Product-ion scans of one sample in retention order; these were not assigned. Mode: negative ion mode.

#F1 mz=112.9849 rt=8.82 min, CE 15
peaks = {99.9253: 100, 100.9242: 14, 58.0553: 9}

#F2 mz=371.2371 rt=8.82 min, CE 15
peaks = {326.1396: 100, 315.2481: 79, 316.2621: 64, 316.2516: 48, 253.1030: 48, 279.2274: 43, 299.2492: 43, 216.8335: 39, 183.0145: 36, 237.8658: 34, 292.7949: 33, 234.1851: 31, 284.7966: 28, 177.8552: 28, 138.9083: 26, 177.0558: 26, 290.7990: 26, 313.2329: 26, 183.1359: 25, 221.8641: 25, 243.1911: 25, 307.1600: 25}

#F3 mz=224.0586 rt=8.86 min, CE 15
peaks = {163.1148: 100, 134.1496: 78, 58.1425: 73}

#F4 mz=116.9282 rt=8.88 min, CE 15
peaks = {99.9256: 100, 93.0093: 25, 116.9277: 20, 110.0465: 12, 65.8912: 12, 105.9578: 10, 54.0650: 7, 101.9241: 7, 52.0629: 7}

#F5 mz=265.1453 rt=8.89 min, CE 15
peaks = {265.1449: 100, 96.9599: 71, 95.9529: 6, 118.9252: 5, 145.0341: 4, 196.1369: 4, 230.9944: 3, 180.0412: 3, 98.9545: 2, 159.8969: 2, 198.9077: 2, 150.0972: 2}

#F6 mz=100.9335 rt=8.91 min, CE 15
peaks = {74.1474: 100}

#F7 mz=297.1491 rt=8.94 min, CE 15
peaks = {183.0107: 100, 297.1494: 70, 119.0503: 11, 184.0135: 8, 185.0088: 5, 53.0659: 3, 225.0578: 3, 92.8601: 3, 170.0024: 2, 228.1128: 2, 273.0639: 2, 197.0248: 2, 254.2534: 2, 211.0429: 2, 171.1017: 2, 253.8047: 2, 198.0352: 1, 121.9870: 1, 240.0796: 1, 244.7596: 1, 204.9560: 1, 143.8148: 1}

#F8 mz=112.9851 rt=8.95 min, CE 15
peaks = {99.9261: 100}

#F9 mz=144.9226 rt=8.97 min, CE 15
peaks = {69.8531: 100, 100.9324: 95, 91.9193: 54, 99.9247: 49}

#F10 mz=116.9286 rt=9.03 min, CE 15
peaks = {99.9265: 100, 116.9295: 53, 100.9255: 37, 97.9311: 20}

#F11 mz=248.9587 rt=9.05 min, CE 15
peaks = {237.1321: 100, 211.0350: 93, 162.0329: 53, 122.0231: 50, 235.1187: 50}

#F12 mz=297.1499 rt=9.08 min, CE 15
peaks = {183.0109: 100, 297.1497: 73, 119.0498: 14, 184.0140: 12, 184.0178: 6, 170.0015: 6, 196.1521: 4, 185.0145: 3, 197.0290: 3, 199.9052: 3, 116.9285: 3, 199.0424: 2, 185.0083: 2, 225.0168: 2, 258.2701: 2, 213.9641: 2, 120.0521: 2, 198.0312: 2, 179.0453: 2, 184.0457: 1, 197.0485: 1, 169.1626: 1}

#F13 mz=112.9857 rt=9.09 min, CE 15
peaks = {97.9293: 100, 86.9635: 96, 108.1114: 68, 99.9257: 60}

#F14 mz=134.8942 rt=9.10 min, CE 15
peaks = {54.9606: 100, 54.6584: 71, 99.9251: 25}

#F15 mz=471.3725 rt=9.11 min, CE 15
peaks = {248.8645: 100, 339.1974: 98, 335.1651: 85, 457.2334: 68, 227.1996: 62, 187.0115: 55, 206.1114: 55, 431.9999: 55, 136.9102: 53, 206.8418: 49, 145.9312: 47, 276.9222: 43, 366.2320: 43, 52.9021: 40, 254.8246: 38, 101.9400: 34, 238.8420: 34, 136.8941: 32, 351.1495: 32, 429.1074: 32, 111.0824: 30}

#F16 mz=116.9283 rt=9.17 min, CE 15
peaks = {99.9249: 100, 99.9814: 54, 99.9290: 36, 101.9248: 29}

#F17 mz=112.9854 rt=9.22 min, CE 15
peaks = {99.9256: 100, 84.9537: 51, 73.9191: 40, 97.9330: 37, 94.9063: 36, 65.0112: 30, 63.0658: 26, 110.9325: 22, 88.0535: 21, 105.9232: 21}

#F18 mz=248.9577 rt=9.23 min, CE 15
peaks = {145.0303: 100, 91.2931: 78, 111.0078: 68, 108.3220: 45, 175.0369: 41}

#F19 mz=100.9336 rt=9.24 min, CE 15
peaks = {100.9324: 100, 90.2060: 92, 89.2637: 62, 96.1863: 42}

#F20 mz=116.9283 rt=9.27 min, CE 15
peaks = {65.0797: 100, 100.9260: 95, 81.9958: 54, 116.9278: 47, 94.8637: 46, 55.0363: 42, 81.0945: 42, 97.8573: 37, 81.1143: 31, 87.9704: 31, 100.0942: 31, 80.0154: 30, 57.9071: 29, 71.1002: 27, 99.9269: 27, 56.9413: 25, 96.1293: 25, 58.9370: 25}

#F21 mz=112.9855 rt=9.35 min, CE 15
peaks = {51.9228: 100, 56.0852: 57, 52.9258: 50, 99.9278: 45, 95.9521: 38, 109.1092: 36, 51.0153: 29, 74.1007: 29, 84.8641: 26, 99.9228: 16}

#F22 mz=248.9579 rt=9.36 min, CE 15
peaks = {164.0466: 100, 234.1084: 78, 163.0374: 72, 167.0236: 53, 123.0069: 50, 159.8939: 47}

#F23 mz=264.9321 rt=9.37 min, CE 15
peaks = {99.9248: 100, 96.9594: 56, 162.9815: 54, 222.1157: 49, 181.0887: 37, 146.8945: 34, 234.1385: 29, 147.0297: 27, 164.0389: 27}

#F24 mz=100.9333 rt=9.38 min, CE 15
peaks = {100.9328: 100, 99.9278: 80, 100.9259: 80}

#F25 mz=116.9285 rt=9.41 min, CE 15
peaks = {99.9266: 100, 101.9236: 72, 116.9262: 56, 74.9916: 50, 95.8958: 32, 109.8745: 26, 65.0076: 21, 56.0573: 18, 83.9830: 16, 84.9417: 15}

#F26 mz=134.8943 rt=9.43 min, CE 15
peaks = {64.1251: 100}

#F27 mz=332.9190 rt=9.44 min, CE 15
peaks = {265.0451: 100, 112.9849: 92, 155.0728: 89, 303.1300: 73, 99.9259: 54, 264.0486: 43, 90.0330: 41, 116.9263: 41, 295.1214: 41}

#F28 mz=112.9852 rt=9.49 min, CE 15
peaks = {98.1321: 100, 100.1088: 46, 99.9238: 37, 90.9634: 27, 72.9635: 23, 91.0404: 22, 60.0743: 21, 77.9790: 21, 92.9148: 21, 98.0662: 21, 95.9623: 20, 89.0049: 19, 88.0748: 18, 72.0783: 17}

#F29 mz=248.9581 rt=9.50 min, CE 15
peaks = {190.9478: 100, 83.0943: 60, 164.0423: 60, 171.9772: 60, 102.9632: 50, 179.1064: 42, 112.9853: 41, 59.0354: 40, 158.9537: 40, 211.0361: 33}

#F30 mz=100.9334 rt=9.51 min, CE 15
peaks = {59.5331: 100, 97.4943: 97, 74.2595: 87, 50.0358: 55, 96.2709: 45}

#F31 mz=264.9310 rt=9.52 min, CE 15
peaks = {125.9110: 100, 138.0172: 66, 174.9459: 66, 123.0077: 47, 127.9059: 47, 222.1573: 47}

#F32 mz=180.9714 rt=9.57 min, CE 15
peaks = {119.0509: 100, 173.2311: 82, 83.5042: 45, 110.9896: 33, 55.2069: 29}

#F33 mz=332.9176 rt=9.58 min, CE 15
peaks = {112.9850: 100, 164.8960: 87, 116.9296: 82, 243.8747: 74, 186.9700: 56, 208.8016: 54, 307.1324: 51, 121.0651: 49, 197.0414: 41, 313.2620: 41, 116.9256: 29}

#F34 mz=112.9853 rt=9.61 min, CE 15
peaks = {99.9252: 100, 64.8906: 46, 88.0915: 37, 96.9940: 37, 99.9967: 33, 104.0798: 33, 93.8835: 28, 106.0821: 28, 59.9787: 28, 102.0808: 24, 108.1147: 24, 79.9850: 23, 74.9144: 19, 80.9580: 19, 99.9311: 15}

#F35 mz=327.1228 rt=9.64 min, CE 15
peaks = {100.9335: 100, 200.8593: 35, 116.9278: 27, 205.1623: 25, 244.1142: 25, 198.8587: 23, 117.0364: 18, 99.9269: 17, 61.0023: 17, 132.8725: 16, 327.1190: 15, 210.0672: 14, 313.9862: 14, 128.0331: 13, 62.0886: 10, 119.0492: 10, 99.9228: 9}

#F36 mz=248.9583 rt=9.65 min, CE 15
peaks = {233.0725: 100, 144.9053: 76, 215.8242: 72, 183.0030: 67, 116.9248: 64}

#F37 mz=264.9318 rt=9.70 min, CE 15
peaks = {118.8956: 100, 211.9051: 100, 200.8468: 77, 100.9333: 68, 161.0092: 68}

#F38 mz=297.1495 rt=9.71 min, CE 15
peaks = {297.1486: 100, 183.0094: 76, 183.0146: 33, 184.0178: 11, 119.0489: 9, 116.9230: 8, 184.8642: 8, 118.0304: 7, 144.9212: 6, 213.0402: 5, 185.0225: 4, 186.0178: 4, 143.9444: 4, 279.8404: 4, 85.9474: 4, 142.9479: 4, 286.8239: 3, 186.0093: 3}

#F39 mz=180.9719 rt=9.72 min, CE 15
peaks = {50.8077: 100, 67.2574: 92, 155.3621: 64, 55.3752: 60}

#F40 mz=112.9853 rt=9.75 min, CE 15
peaks = {99.9250: 100, 66.9996: 66, 92.9664: 63, 61.0416: 60, 87.0143: 49, 61.0301: 46, 93.9614: 46, 89.8972: 43}

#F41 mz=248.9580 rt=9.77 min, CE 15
peaks = {232.6497: 100, 105.8448: 68, 66.4156: 67, 116.0745: 61, 174.6353: 57, 242.5363: 54}

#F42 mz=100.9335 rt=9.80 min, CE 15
peaks = {100.9338: 100, 71.9979: 56, 65.2956: 36}

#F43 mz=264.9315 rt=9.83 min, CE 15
peaks = {100.9324: 100, 121.1279: 64, 149.8281: 55, 179.0235: 44, 199.1825: 44, 52.9026: 43, 130.1032: 43, 158.9585: 38, 151.0698: 36, 116.9323: 35, 112.9850: 33, 127.8567: 30, 254.2626: 28, 150.9247: 27, 234.8615: 27, 117.9367: 26, 97.0376: 24, 118.1157: 23, 204.8591: 23, 104.0167: 22, 200.8513: 22, 123.0559: 21}

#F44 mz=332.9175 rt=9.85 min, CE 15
peaks = {196.0740: 100, 265.1474: 64, 221.0010: 62, 167.0337: 57, 191.9499: 57, 209.0766: 57, 96.9596: 49, 113.0829: 47, 109.0421: 42, 99.9243: 38, 55.8918: 34, 165.0298: 32, 100.9555: 30, 224.8771: 30, 167.0109: 28}

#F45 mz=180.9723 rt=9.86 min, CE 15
peaks = {92.9185: 100, 162.4489: 97}

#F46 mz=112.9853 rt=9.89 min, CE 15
peaks = {99.9255: 100, 107.8764: 69, 106.0496: 41, 95.0937: 38, 83.0513: 37, 101.9895: 31, 60.9273: 30, 66.0560: 28, 70.8867: 28, 106.8647: 22, 108.0876: 22, 89.8596: 22}

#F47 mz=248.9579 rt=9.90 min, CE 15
peaks = {150.0505: 100, 99.1352: 62, 163.0379: 57, 234.1116: 45, 93.0448: 32}

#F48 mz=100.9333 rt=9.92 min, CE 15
peaks = {58.3679: 100, 83.9301: 44, 61.2787: 18, 99.1820: 14, 83.7773: 11}

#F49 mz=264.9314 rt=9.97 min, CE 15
peaks = {175.9519: 100, 176.0109: 71, 175.9041: 31, 175.8482: 29, 177.0677: 22, 176.7857: 12, 177.1067: 11, 176.8276: 7, 177.1678: 4, 165.0673: 3, 176.2268: 2, 89.0800: 2, 178.0571: 2, 82.9096: 2, 159.0562: 1, 104.1323: 1, 129.1027: 1, 134.1355: 1, 209.0038: 1, 93.0412: 1, 195.0528: 1, 221.1548: 1}

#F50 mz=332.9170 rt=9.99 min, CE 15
peaks = {99.9259: 100, 112.9871: 71, 243.1473: 53, 197.0675: 47, 99.0480: 46, 267.1379: 37, 140.9796: 30, 164.9988: 29, 172.9966: 27, 180.0662: 27, 205.1781: 27, 205.1628: 25}

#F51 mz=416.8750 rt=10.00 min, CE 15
peaks = {112.9847: 100, 154.8857: 68, 334.8917: 66, 113.0713: 46, 365.0888: 46, 249.1114: 41, 115.9183: 40, 266.2013: 38, 266.0101: 37, 244.0044: 35, 367.7623: 29, 77.0954: 29, 188.9665: 26, 399.2151: 26, 180.8962: 25, 315.2548: 25, 382.0570: 25, 174.1545: 25, 160.8991: 24}

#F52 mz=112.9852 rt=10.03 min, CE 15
peaks = {80.0548: 100, 99.9273: 85, 52.0229: 34, 63.9925: 32, 88.9177: 32, 108.8466: 29, 109.1071: 26, 92.9517: 25, 67.9049: 22, 61.8907: 21, 59.0378: 20, 79.0920: 17, 97.9578: 17, 99.9226: 13}

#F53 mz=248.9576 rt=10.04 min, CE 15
peaks = {206.9946: 100, 122.0359: 74, 147.8634: 50, 64.8859: 43, 237.0621: 38, 205.9635: 35, 122.0318: 29}

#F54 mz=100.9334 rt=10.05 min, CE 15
peaks = {81.7308: 100}

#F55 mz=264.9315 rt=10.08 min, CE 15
peaks = {167.9534: 100, 166.9559: 96, 242.9831: 76, 84.1117: 69, 223.1368: 51, 117.0648: 49, 131.9685: 49, 90.9486: 46, 73.0857: 44, 199.8491: 43, 78.0987: 40, 234.0945: 40, 210.2115: 38, 110.0944: 35, 125.9285: 35, 104.1281: 34, 259.8968: 34, 159.8927: 34, 97.9286: 33, 82.0382: 32, 135.8723: 32, 233.9551: 32}

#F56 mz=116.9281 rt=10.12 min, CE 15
peaks = {99.9262: 100, 116.9264: 13}

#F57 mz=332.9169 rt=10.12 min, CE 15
peaks = {259.1448: 100, 112.9852: 89, 262.1129: 65, 243.9973: 62, 140.9769: 54, 116.9299: 53, 265.0487: 51, 197.0435: 43, 207.0471: 43}

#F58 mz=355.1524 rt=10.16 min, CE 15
peaks = {116.9283: 100, 355.1507: 61, 99.9254: 24, 100.9337: 17, 326.6568: 16, 268.0757: 16, 109.0480: 11, 269.1335: 11, 342.8868: 10, 117.9304: 10, 305.1035: 10, 311.1638: 9, 162.9677: 8, 297.7291: 8, 299.0749: 8, 191.9605: 8, 224.1011: 7, 177.7853: 7, 217.2148: 7, 102.0323: 6, 113.0549: 6, 312.1684: 6}

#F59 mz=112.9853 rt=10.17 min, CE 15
peaks = {99.9246: 100, 68.2478: 92, 65.8935: 87, 82.8868: 82, 85.4426: 77, 53.7327: 71}

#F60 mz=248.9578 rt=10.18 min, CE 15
peaks = {235.1176: 100, 187.0407: 69, 211.0947: 69, 93.0369: 58, 117.0218: 56, 180.0645: 42, 234.1166: 35, 143.8974: 31, 67.9179: 29}

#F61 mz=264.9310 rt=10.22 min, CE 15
peaks = {151.1124: 100, 88.9108: 96, 225.0547: 96, 230.7616: 92, 88.0975: 84, 134.8239: 80, 112.0129: 65, 89.8977: 63, 112.9852: 61, 228.0463: 57, 116.9267: 55, 175.8140: 55, 194.0991: 55, 186.9959: 53, 136.8186: 51, 238.2739: 51, 221.2405: 47, 50.0089: 45, 174.8387: 43, 241.9406: 43, 96.9607: 41, 228.8803: 41}

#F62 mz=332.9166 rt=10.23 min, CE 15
peaks = {136.8918: 100, 245.0431: 96, 112.9848: 62, 246.2640: 62, 138.8925: 56, 290.0889: 44, 96.9585: 38, 210.0671: 37, 116.9260: 35, 181.0633: 35, 168.0561: 33, 131.1061: 31, 237.0522: 31, 289.0152: 29}

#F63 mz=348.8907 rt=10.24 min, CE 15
peaks = {114.9491: 100, 164.9732: 74, 114.9338: 74, 235.9008: 70, 103.0540: 57, 108.9893: 57, 206.0087: 53, 233.0253: 47, 189.9752: 36, 281.1519: 36, 100.9327: 32}

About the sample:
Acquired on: Waters SYNAPT G2-S
